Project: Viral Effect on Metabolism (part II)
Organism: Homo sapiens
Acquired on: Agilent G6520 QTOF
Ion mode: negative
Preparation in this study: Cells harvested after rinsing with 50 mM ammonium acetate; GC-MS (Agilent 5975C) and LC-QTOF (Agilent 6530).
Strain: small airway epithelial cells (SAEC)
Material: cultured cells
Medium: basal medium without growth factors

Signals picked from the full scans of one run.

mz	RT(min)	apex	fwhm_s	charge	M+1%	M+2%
594.964	27.03	2.9e3	9	-	-	-
281.250	27.05	1.1e4	15	1	21	-
414.254	27.05	4.7e3	169	-	-	-
248.975	27.08	1.1e5	26	1	3	-
297.160	27.08	2.8e3	4	-	-	-
363.218	27.08	2.5e3	8	-	-	-
293.181	27.10	1.6e5	8	1	17	7
419.274	27.10	2.9e3	14	-	-	-
311.171	27.11	6.3e3	10	1	22	-
325.187	27.13	6.2e3	10	1	27	-
269.249	27.15	2.7e3	9	-	-	-
321.212	27.16	4.1e4	7	1	18	9
339.202	27.16	2.9e3	10	-	-	-
383.123	27.16	2.5e3	53	-	-	-
291.105	27.21	3.5e3	68	-	-	-
345.002	27.26	2.8e3	44	-	-	-
225.079	27.30	2.5e3	31	-	-	-
369.103	27.36	3.0e3	294	-	-	-
171.104	27.43	2.6e3	172	-	-	-
191.023	27.50	2.5e3	43	-	-	-
180.993	27.71	2.9e3	11	-	-	-
262.077	27.75	3.2e3	120	-	-	-
291.103	27.90	3.2e3	261	-	-	-
609.361	27.95	2.5e3	12	-	-	-
391.243	27.98	2.6e3	85	-	-	-
130.995	28.05	2.7e3	116	-	-	-
1176.234	28.15	9.5e3	4	-	-	-
120.036	28.15	3.9e3	69	-	-	-
957.971	28.15	2.6e3	4	-	-	-
263.104	28.30	2.4e3	96	-	-	-
263.044	28.46	2.7e3	56	-	-	-
156.949	28.50	2.7e3	100	-	-	-
249.028	28.60	6.5e3	52	-	-	-
463.291	28.73	2.5e3	55	-	-	-
345.002	28.95	2.7e3	65	-	-	-
254.023	28.95	2.6e3	182	-	-	-
262.076	28.96	3.0e3	87	-	-	-
221.032	29.28	2.7e3	71	-	-	-
434.292	29.45	3.0e3	44	-	-	-
225.077	29.81	3.2e3	15	-	-	-
